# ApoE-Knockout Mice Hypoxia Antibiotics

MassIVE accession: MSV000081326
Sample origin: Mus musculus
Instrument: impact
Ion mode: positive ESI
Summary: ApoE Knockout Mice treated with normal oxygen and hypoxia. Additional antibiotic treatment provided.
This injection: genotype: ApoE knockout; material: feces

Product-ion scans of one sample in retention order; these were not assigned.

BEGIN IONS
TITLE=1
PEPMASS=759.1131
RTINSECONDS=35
109.1248 6
110.0525 7
121.0636 59
122.0710 6
130.0498 8
138.0864 6
215.1356 7
291.9388 6
328.9385 6
354.9385 6
364.9425 7
533.9336 6
539.9728 5
540.0175 8
565.9470 6
588.9168 5
607.5886 6
622.0275 100
623.0378 23
664.0339 7
738.9305 4
739.9454 6
756.9601 4
757.4138 6
END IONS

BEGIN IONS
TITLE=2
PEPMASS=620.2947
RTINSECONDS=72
125.9898 6
168.0013 4
269.9382 5
287.9448 4
289.9451 9
290.9261 4
291.9361 5
309.9496 6
329.9563 4
331.9537 13
333.9499 6
351.9608 10
353.9554 6
371.9689 5
373.9615 4
393.9695 23
413.9743 16
415.9709 11
455.9868 22
457.9811 11
475.9918 25
477.9885 42
478.9806 4
494.0019 4
540.0053 100
541.0087 13
558.0159 41
559.0157 6
END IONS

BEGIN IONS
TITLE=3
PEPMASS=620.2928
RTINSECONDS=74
125.9906 7
269.9369 5
274.9298 6
287.9439 7
289.9439 7
290.9280 5
309.9526 5
311.9467 5
331.9541 17
333.9483 5
349.9632 5
351.9594 11
353.9532 7
391.9722 5
393.9695 26
395.9651 5
411.9786 5
413.9774 23
415.9729 21
455.9857 23
457.9819 8
475.9937 24
477.9877 51
478.9890 5
540.0052 100
541.0071 12
558.0149 38
559.0184 6
END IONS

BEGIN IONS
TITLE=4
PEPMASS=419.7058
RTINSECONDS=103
86.0943 25
104.0524 13
110.0677 13
116.0715 14
120.0804 100
121.0797 29
127.0887 16
129.1037 18
136.0761 18
143.0798 17
147.1127 22
157.0961 19
158.0906 16
159.0954 15
169.0809 13
175.1132 17
185.0887 13
189.0897 18
203.0819 15
212.1035 21
213.0848 16
220.1346 19
233.1653 16
240.0973 13
245.0886 15
268.1435 13
327.1568 13
343.2326 15
END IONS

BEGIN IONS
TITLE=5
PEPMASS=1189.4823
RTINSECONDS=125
337.2519 11
338.2542 3
460.2493 6
462.2670 100
463.2689 26
464.2666 4
478.2618 16
479.2651 4
480.2762 73
481.2791 21
482.2781 4
496.2699 6
498.2871 63
499.2896 14
500.2880 3
514.2797 9
515.2852 4
516.2983 15
517.2991 4
1013.5725 13
1014.5796 6
1029.5725 5
1030.5717 4
1031.5859 12
1032.5924 6
1093.5333 3
1111.5387 8
1112.5448 4
END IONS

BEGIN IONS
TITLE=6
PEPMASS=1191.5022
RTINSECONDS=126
337.2522 14
338.2538 3
462.2667 100
463.2691 28
464.2688 8
478.2599 4
480.2772 71
481.2796 19
482.2777 5
498.2873 62
499.2909 17
500.2904 5
516.2969 13
517.3012 4
518.2985 2
995.5615 3
1013.5757 10
1014.5797 7
1015.5784 3
1031.5903 13
1032.5885 6
1033.5902 3
1093.5328 4
1111.5457 8
1112.5483 4
1113.5428 3
END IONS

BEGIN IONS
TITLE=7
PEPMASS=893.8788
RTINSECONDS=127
126.0207 2
208.0617 4
227.1425 3
319.2412 5
337.2511 27
338.2554 6
460.2509 2
462.2658 100
463.2689 26
464.2679 11
478.2597 4
480.2765 42
481.2789 13
482.2732 4
498.2872 27
499.2891 9
500.2858 2
516.2950 4
END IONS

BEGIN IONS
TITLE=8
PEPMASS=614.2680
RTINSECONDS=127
126.0213 10
159.1164 3
185.1303 2
199.1472 4
208.0622 9
209.1323 6
213.1637 4
227.1425 10
227.1783 3
241.1929 2
309.2531 2
319.2411 13
320.2444 4
337.2513 43
338.2542 13
339.2599 2
352.1594 2
354.1692 2
462.2657 100
463.2688 34
464.2679 9
480.2759 18
481.2810 6
498.2877 6
END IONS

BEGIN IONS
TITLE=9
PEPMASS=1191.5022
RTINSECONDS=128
126.0208 2
319.2419 2
337.2515 12
338.2548 3
462.2656 100
463.2699 31
464.2672 11
478.2597 3
480.2767 78
481.2783 22
482.2774 6
498.2867 73
499.2899 19
500.2884 7
516.2976 14
517.2987 3
995.5651 3
996.5728 2
1013.5764 13
1014.5815 6
1015.5815 3
1031.5862 14
1032.5901 8
1033.6008 3
1093.5286 3
1111.5464 7
1112.5505 7
1113.5430 4
END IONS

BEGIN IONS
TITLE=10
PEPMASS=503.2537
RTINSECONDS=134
107.0479 5
107.0871 8
111.0805 3
117.0700 3
124.0723 4
136.0737 4
138.0903 21
147.1151 3
154.0860 7
159.1178 3
163.0752 3
171.1181 3
173.1298 3
175.1146 3
175.1462 4
180.0996 20
187.1449 8
197.0987 3
200.1069 3
209.1320 3
260.1246 9
272.1277 100
273.1304 20
274.1395 6
303.1648 4
345.1460 3
366.1680 9
367.1708 6
END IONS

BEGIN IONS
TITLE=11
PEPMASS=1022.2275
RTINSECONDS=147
159.1162 3
319.2411 2
337.2519 8
355.2630 84
356.2656 22
357.2686 3
373.2732 100
374.2764 26
375.2789 4
391.2825 14
392.2870 4
409.2942 3
817.5795 2
END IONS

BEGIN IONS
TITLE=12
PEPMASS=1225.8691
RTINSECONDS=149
337.2521 5
355.2634 48
356.2657 11
373.2741 100
374.2766 19
375.2789 2
391.2834 12
392.2864 3
817.5798 3
END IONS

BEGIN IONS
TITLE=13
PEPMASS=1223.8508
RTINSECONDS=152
337.2526 5
355.2629 46
356.2658 12
371.2572 4
373.2735 100
374.2761 20
375.2796 2
389.2675 3
391.2838 78
392.2865 14
407.2779 5
817.5799 9
818.5824 4
END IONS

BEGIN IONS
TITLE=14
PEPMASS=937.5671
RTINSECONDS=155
137.0596 5
159.1163 4
257.1890 5
271.1985 3
337.2516 6
353.2427 9
355.2617 41
356.2640 7
371.2589 12
373.2714 33
374.2769 10
387.2563 3
389.2655 7
390.2764 5
391.2829 11
392.2850 4
393.2744 3
395.2949 15
396.2998 6
397.3031 4
407.2747 6
412.2949 4
413.3029 100
414.3060 34
415.3190 16
416.3220 8
417.3250 3
431.3118 6
END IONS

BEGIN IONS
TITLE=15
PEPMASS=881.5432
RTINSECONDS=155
137.0599 24
159.1191 18
197.1137 9
217.1487 11
247.1351 10
287.2000 12
293.2109 15
303.1679 11
335.2289 9
337.2195 9
353.2426 19
355.2626 77
356.2677 30
357.2763 28
371.2548 20
372.2608 16
373.2255 11
373.2721 100
374.2785 22
389.2662 16
391.2829 17
415.3124 11
455.3151 21
471.3143 10
473.2898 13
473.3228 29
477.2255 13
479.2713 10
END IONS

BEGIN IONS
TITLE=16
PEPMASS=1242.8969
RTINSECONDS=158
355.2631 8
356.2660 2
373.2746 100
374.2774 22
375.2805 3
391.2839 9
392.2870 2
426.3214 27
427.3242 6
431.2769 2
799.5714 4
800.5735 2
817.5820 20
818.5847 10
819.5875 2
END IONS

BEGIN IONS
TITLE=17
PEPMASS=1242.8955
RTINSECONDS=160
355.2627 18
356.2662 4
373.2737 100
374.2768 25
375.2797 3
391.2838 11
392.2857 3
426.3208 43
427.3233 10
431.2748 7
799.5720 4
800.5760 3
817.5806 22
818.5837 12
819.5872 4
END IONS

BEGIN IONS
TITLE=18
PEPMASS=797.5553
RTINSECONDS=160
147.1167 5
159.1148 3
161.1330 3
195.1373 4
207.1341 5
213.1623 3
231.1720 4
245.1526 4
247.1696 8
259.1694 3
261.1843 3
319.2408 4
335.2351 5
337.2518 6
338.2554 3
343.2636 4
353.2461 16
354.2503 7
355.2627 100
356.2652 23
357.2674 4
371.2565 14
372.2562 4
373.2725 96
374.2763 21
389.2692 19
390.2714 5
391.2836 3
END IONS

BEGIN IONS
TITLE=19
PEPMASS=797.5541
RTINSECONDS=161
157.1008 6
161.1356 6
175.1479 5
181.1207 4
185.1355 4
195.1362 5
199.1470 6
207.1372 5
213.1656 5
261.1855 4
319.2387 6
335.2350 5
337.2511 7
338.2512 4
343.2634 4
353.2474 28
354.2515 6
355.2614 100
356.2669 17
357.2758 18
358.2767 5
371.2601 18
372.2638 6
373.2722 57
374.2776 15
389.1925 6
389.2657 26
390.2720 6
END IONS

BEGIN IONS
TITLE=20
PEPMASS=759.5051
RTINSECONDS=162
109.1017 9
184.0735 100
223.1319 15
227.1777 10
251.1743 7
259.1642 10
259.2081 7
301.1817 8
305.2098 47
306.2135 17
313.2307 7
319.1868 14
333.2058 12
337.2584 10
343.2680 11
349.2092 12
351.2124 8
353.1760 8
353.2393 12
354.2531 8
355.2123 11
355.2612 60
356.2657 25
371.2625 14
373.2723 51
374.2765 17
389.2647 8
429.2660 9
END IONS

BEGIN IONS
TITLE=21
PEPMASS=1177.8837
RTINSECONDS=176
104.0978 2
195.1385 3
226.1143 3
229.1910 3
244.1732 2
247.1716 4
261.1757 3
277.2102 3
293.2092 3
334.6914 3
339.2694 7
345.2761 3
353.2429 3
355.1973 3
355.2591 8
356.2629 3
357.2784 100
358.2817 22
359.2854 8
371.2506 2
373.2744 11
374.2818 3
375.2878 23
376.2903 4
391.2794 9
392.2863 4
533.3032 3
791.4037 3
END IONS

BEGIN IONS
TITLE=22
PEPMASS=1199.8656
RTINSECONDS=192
415.2819 100
416.2850 26
417.2870 3
433.2924 25
434.2943 6
807.5730 16
808.5763 8
809.5777 2
END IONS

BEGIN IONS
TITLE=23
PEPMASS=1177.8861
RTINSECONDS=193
339.2682 9
340.2716 2
357.2378 4
357.2799 100
357.8997 2
358.2827 45
359.2849 4
375.2892 30
376.2922 6
393.2994 3
767.5813 3
785.5919 23
786.5948 10
787.5972 2
END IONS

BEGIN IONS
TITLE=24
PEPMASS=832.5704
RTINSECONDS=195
124.0171 4
142.0290 3
155.0090 6
161.1351 3
173.0216 4
198.0532 3
216.0637 5
229.0493 4
268.2637 7
299.2567 100
300.2606 19
301.2622 3
357.2755 10
358.2815 4
379.2229 8
383.3318 3
385.3072 3
393.2578 3
401.3412 3
422.2639 19
423.2681 7
437.1952 5
438.1978 3
438.2545 4
440.2764 52
441.2795 11
442.2245 3
442.2994 3
END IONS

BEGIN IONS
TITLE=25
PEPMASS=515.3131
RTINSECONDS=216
86.0953 3
104.1060 38
146.9812 22
184.0723 3
313.2727 24
314.2776 3
415.2236 3
459.2472 100
460.2497 12
478.3293 7
485.7785 2
END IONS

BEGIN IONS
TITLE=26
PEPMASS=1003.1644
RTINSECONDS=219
86.0975 6
104.1065 61
105.1087 2
146.9809 3
184.0723 40
185.0760 4
459.2491 20
460.2516 8
461.2566 3
478.3258 12
496.3390 100
497.3417 23
498.3434 9
499.3569 2
504.3563 2
506.3579 3
508.3420 5
510.3544 7
518.3193 73
519.2464 3
519.3260 26
520.3254 4
522.3566 3
599.4342 3
991.6678 12
992.6688 7
993.6786 3
1003.1599 3
END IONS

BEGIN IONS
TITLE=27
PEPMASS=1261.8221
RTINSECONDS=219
104.1061 43
105.1096 5
184.0728 22
313.2567 2
459.2481 20
459.3105 2
460.2509 13
496.3372 22
497.2835 3
497.3402 12
510.3525 8
511.3561 3
518.3209 100
519.2436 3
519.3251 26
520.3268 7
522.3604 3
599.4379 5
761.5838 3
1010.6572 3
1011.1365 4
1011.6519 6
1012.1656 4
1013.6541 23
1014.6564 14
1015.6609 8
1016.6772 4
1259.3104 6
END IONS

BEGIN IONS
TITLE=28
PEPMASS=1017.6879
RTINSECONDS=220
104.1061 13
184.0735 100
185.0765 6
459.2479 8
460.2504 4
478.3262 3
496.3394 57
497.3419 15
498.3433 3
518.3216 18
519.3243 8
520.3243 2
522.3546 36
523.3575 10
524.3593 2
1014.6580 2
1017.6859 14
END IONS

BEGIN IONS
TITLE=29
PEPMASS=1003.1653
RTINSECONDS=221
86.0967 5
104.1061 56
105.1091 7
184.0730 69
195.1367 5
253.1985 5
402.7084 5
422.7816 5
459.2454 22
460.2505 7
478.3322 15
485.2667 8
496.3384 95
497.3412 29
498.3570 9
505.3414 5
510.3564 8
518.3196 100
519.3250 36
520.3260 8
522.3560 21
523.3551 5
544.3405 11
599.4368 6
790.4470 5
991.6734 12
992.6750 6
993.6641 6
END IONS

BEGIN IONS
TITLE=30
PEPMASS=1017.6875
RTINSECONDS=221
104.1063 9
184.0734 100
185.0763 7
459.2480 4
460.2500 3
478.3293 3
496.3384 45
497.3424 14
498.3428 3
504.3430 2
518.3201 11
519.3241 5
522.3542 30
523.3577 8
524.3612 2
1017.6845 10
END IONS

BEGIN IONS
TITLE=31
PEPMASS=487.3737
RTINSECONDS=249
107.0895 6
121.0983 4
133.0993 5
140.0725 5
146.0301 4
151.1078 5
159.0803 6
161.1364 5
171.0727 4
173.1314 6
187.1497 5
204.9828 5
205.1168 5
206.0076 5
215.1327 5
224.1155 6
267.1535 4
271.1458 5
313.2673 6
327.1705 4
344.1494 5
351.2908 4
364.2695 4
389.3378 5
429.2942 3
435.2640 4
479.2289 4
487.3757 100
END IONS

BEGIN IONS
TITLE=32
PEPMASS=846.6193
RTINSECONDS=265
104.1061 30
105.1105 2
146.9819 4
341.3058 3
487.2787 70
488.2818 16
489.2862 4
546.3514 100
547.3557 26
548.3579 6
END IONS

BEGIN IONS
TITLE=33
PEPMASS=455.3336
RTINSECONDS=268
86.0967 10
95.0799 7
109.0084 8
115.0081 10
115.0351 9
119.0863 13
119.9877 8
133.1010 7
137.0872 8
148.0804 8
149.1024 8
153.0898 8
156.1006 8
158.0951 11
165.0913 8
173.1315 8
174.1129 8
189.1578 7
201.1669 14
207.0379 7
211.1528 8
220.1328 8
278.1222 8
287.0296 8
377.2011 7
385.1998 7
436.3724 9
455.3318 100
END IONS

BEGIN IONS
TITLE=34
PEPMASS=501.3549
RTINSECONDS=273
105.1142 3
123.1139 2
125.1329 3
135.1248 2
148.0028 3
166.0932 2
184.0733 4
185.0706 2
207.1697 2
209.0081 2
211.2106 2
219.2089 2
241.1860 2
255.2081 2
258.0281 2
259.1617 2
271.2114 3
277.2029 2
315.2836 2
334.1798 2
337.2743 4
338.2311 3
426.2352 2
437.2088 2
455.1777 2
463.2214 2
499.3682 2
501.3532 100
END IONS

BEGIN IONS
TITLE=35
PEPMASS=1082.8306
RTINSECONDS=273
104.1081 6
136.1026 7
146.9821 23
204.0923 6
263.1715 6
294.1956 6
311.2334 6
329.1770 6
331.1780 6
349.2143 6
412.1540 6
478.3262 7
546.3489 7
577.5233 11
599.5015 23
600.5018 6
622.3540 6
667.4561 7
723.4501 13
723.4937 23
724.4891 10
757.5378 7
781.5808 7
782.5646 100
783.4646 6
783.5648 29
784.5668 7
785.5783 10
END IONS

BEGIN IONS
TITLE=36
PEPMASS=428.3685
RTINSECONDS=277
54.0716 6
85.0311 13
109.0562 8
109.0936 5
135.1194 6
140.0689 7
142.0699 7
144.0980 11
149.1242 6
157.0973 6
163.1082 6
165.0905 100
166.0956 7
173.1217 9
175.1180 6
190.1285 7
205.1460 7
206.1237 11
207.0751 6
213.1569 6
218.1605 6
221.1324 6
229.1971 6
233.9974 6
251.1965 6
311.1983 6
331.2686 6
369.2940 7
END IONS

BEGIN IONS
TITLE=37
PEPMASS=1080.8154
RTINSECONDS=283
86.0939 5
86.1078 4
130.1589 5
146.9819 33
181.1297 4
184.0720 6
278.2218 4
308.1672 4
335.1437 4
513.3967 4
577.5179 8
578.5239 6
599.5009 20
600.5061 8
601.5225 4
627.4268 4
708.4533 4
723.4924 58
724.4960 16
725.5038 8
764.3851 5
782.4279 6
782.5667 100
783.0850 4
783.5686 61
784.4656 6
784.5723 14
1027.3439 4
END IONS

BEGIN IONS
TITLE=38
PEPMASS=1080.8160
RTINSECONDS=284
79.0482 6
86.0991 6
127.1121 5
146.9814 31
148.9862 5
153.1292 6
185.0746 5
206.0665 6
239.2170 6
311.0789 5
388.1248 5
502.2497 5
518.3246 5
577.5192 20
578.5147 5
599.5027 26
600.4481 6
600.5116 11
616.3222 7
617.3536 5
723.4898 34
724.4959 16
725.4722 7
780.5580 5
782.5646 100
783.5681 42
784.5746 17
873.4883 5
END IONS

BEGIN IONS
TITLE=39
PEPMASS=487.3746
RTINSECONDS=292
135.0777 6
138.0588 4
147.0836 5
157.0998 5
169.0836 4
177.0757 4
181.0975 8
185.8827 4
187.1065 6
188.0678 5
197.0820 18
199.0561 5
226.1573 5
305.1645 4
345.2179 5
358.1536 4
381.1729 5
381.3206 4
429.1682 5
434.3612 5
436.3764 5
466.3253 5
470.3763 5
472.1877 5
484.3362 6
485.2849 5
485.3581 5
487.3694 100
END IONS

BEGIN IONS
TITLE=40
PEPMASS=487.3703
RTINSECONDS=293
87.0993 6
95.0776 5
146.0807 5
147.9883 6
149.1331 7
151.0858 5
154.0621 5
164.1102 5
169.0862 5
182.0583 4
197.0799 8
198.0908 5
201.1661 5
205.0936 5
207.0752 6
217.1264 7
305.1562 4
321.2882 7
347.1669 5
432.7235 5
468.0040 5
470.3615 7
485.3586 11
487.3668 100
END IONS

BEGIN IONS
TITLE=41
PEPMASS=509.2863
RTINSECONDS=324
135.1091 5
137.1392 7
141.1292 5
142.0059 6
145.1052 6
151.0700 7
159.1156 6
161.0974 5
175.1524 7
183.0565 6
184.0713 9
185.1396 6
197.0972 7
198.0937 5
219.1353 6
253.1922 6
254.2357 5
257.0743 11
258.0935 6
275.1612 6
340.2927 6
368.1873 7
373.2097 10
463.2603 7
480.2316 6
489.3150 6
507.3334 7
509.2860 100
END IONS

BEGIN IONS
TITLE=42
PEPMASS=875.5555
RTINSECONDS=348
87.0435 5
135.1171 5
140.0666 6
146.9712 4
149.0974 5
184.0707 10
207.0004 5
234.9793 5
239.1892 8
283.9987 8
285.2443 10
301.1529 5
311.2562 6
313.2768 9
314.2797 5
321.9442 5
354.0800 5
358.2107 5
377.0590 5
379.2059 5
482.3851 5
485.3589 100
485.4559 5
486.3604 31
487.3603 9
535.3842 5
625.5407 6
856.4688 5
END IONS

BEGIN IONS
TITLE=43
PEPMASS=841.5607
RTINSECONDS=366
84.0269 7
86.0616 6
113.0623 14
146.9819 12
183.1375 10
184.0729 35
282.2856 7
305.9833 8
355.2750 9
423.2733 27
424.2715 7
441.2829 38
442.2900 8
577.5142 9
599.5032 8
600.5012 9
623.4117 14
625.4122 8
641.4273 11
642.4233 6
642.6266 6
723.4785 16
782.5637 24
783.5732 13
784.5707 7
839.5447 9
839.7122 9
841.5622 100
END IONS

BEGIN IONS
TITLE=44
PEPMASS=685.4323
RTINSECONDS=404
91.0344 8
91.0553 9
99.0744 9
111.1170 11
115.0742 13
147.1163 8
163.1472 9
173.1296 7
184.0712 12
187.0928 11
242.1053 8
242.1487 7
255.1361 7
276.1329 8
282.2724 10
300.2847 8
331.1996 9
409.7680 8
497.2988 13
523.4619 7
553.3331 9
559.3718 8
644.4151 8
664.6241 7
666.6599 7
667.4639 8
683.5375 7
685.4340 100
END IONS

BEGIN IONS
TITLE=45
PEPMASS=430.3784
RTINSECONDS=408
121.0667 15
136.0902 18
149.0918 27
163.0776 14
163.1038 13
164.0836 37
165.0896 100
166.0947 15
177.0919 32
178.9978 12
180.9797 12
182.9859 14
187.1448 11
205.0975 14
205.1264 29
206.1264 15
213.0069 17
219.1397 14
228.9973 13
231.0081 19
232.9986 29
233.9950 14
234.9950 13
247.0088 27
248.0072 19
249.0098 13
266.0750 12
428.2564 12
END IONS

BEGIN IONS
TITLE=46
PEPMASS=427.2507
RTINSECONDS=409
164.9873 34
165.0910 60
179.0001 40
180.9774 27
191.1051 14
194.9971 21
196.9771 20
197.0118 49
197.9915 18
198.9929 60
210.9917 15
213.0054 44
214.0080 15
214.9857 22
217.0008 36
228.9993 86
230.0040 16
231.0177 43
231.9831 14
232.9967 75
247.0112 100
247.0616 21
248.0094 22
265.0707 26
281.0695 29
297.0591 20
315.0735 15
427.2474 44
END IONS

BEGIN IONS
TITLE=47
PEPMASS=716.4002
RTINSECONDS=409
77.0078 13
111.0400 14
113.0941 9
117.0674 9
119.0841 100
120.0881 26
127.1189 9
129.0542 10
142.9376 9
155.0251 10
157.1023 9
165.1348 10
170.0327 10
171.0131 13
184.0724 71
185.0818 10
197.0241 10
237.0919 14
251.1152 9
253.1196 16
271.1656 9
303.1812 29
304.1838 13
319.1349 10
431.2301 9
552.0023 9
563.2996 10
699.3859 13
END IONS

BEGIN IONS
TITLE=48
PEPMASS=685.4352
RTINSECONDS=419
81.0652 11
99.0784 11
120.9644 8
147.1151 10
164.0006 10
168.0448 11
177.1119 8
179.1786 8
184.0721 8
187.1012 9
190.0847 9
215.1374 10
219.1795 9
244.1728 9
253.0591 9
281.1693 10
313.2692 9
344.9703 9
366.1269 9
387.1604 9
400.9865 10
415.0397 15
446.7963 10
487.2612 10
523.4785 16
592.4000 10
683.4258 22
685.4340 100
END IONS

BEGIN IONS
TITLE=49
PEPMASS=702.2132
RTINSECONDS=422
149.0464 12
167.0558 32
184.0728 25
223.0627 71
224.0644 15
225.0441 31
267.0006 14
281.0531 13
285.0097 30
286.0078 11
297.0830 15
299.0616 69
300.0618 29
301.0570 12
303.0187 20
341.0192 18
355.0697 100
356.0709 46
357.0674 21
359.0276 72
360.0291 21
361.0245 11
371.1005 26
372.1004 11
373.0804 21
374.0792 9
429.0878 25
430.0854 11
END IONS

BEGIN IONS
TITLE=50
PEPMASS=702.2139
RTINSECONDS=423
167.0552 24
184.0727 47
223.0635 44
225.0444 24
239.0995 12
266.9985 16
281.0494 16
283.0327 11
285.0084 46
286.0135 17
287.0089 20
297.0775 15
299.0615 69
300.0617 18
301.0543 17
303.0228 22
341.0165 20
355.0684 100
356.0696 32
357.0675 15
359.0270 57
360.0295 21
361.0247 12
371.1020 19
373.0857 23
374.0839 11
429.0844 53
645.3678 22
END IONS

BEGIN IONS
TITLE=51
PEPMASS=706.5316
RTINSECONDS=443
86.0986 7
95.0877 6
107.0648 6
117.0911 6
124.9993 6
172.9691 7
184.0731 100
185.0710 12
209.1263 7
264.2712 6
282.2768 11
292.3032 11
301.3224 6
310.3243 6
313.1883 7
358.0756 11
380.2250 6
409.9343 6
420.2508 6
462.2921 6
468.2885 6
505.2892 6
541.3958 7
590.5208 6
601.4883 7
618.7925 6
679.4351 6
704.6207 6
END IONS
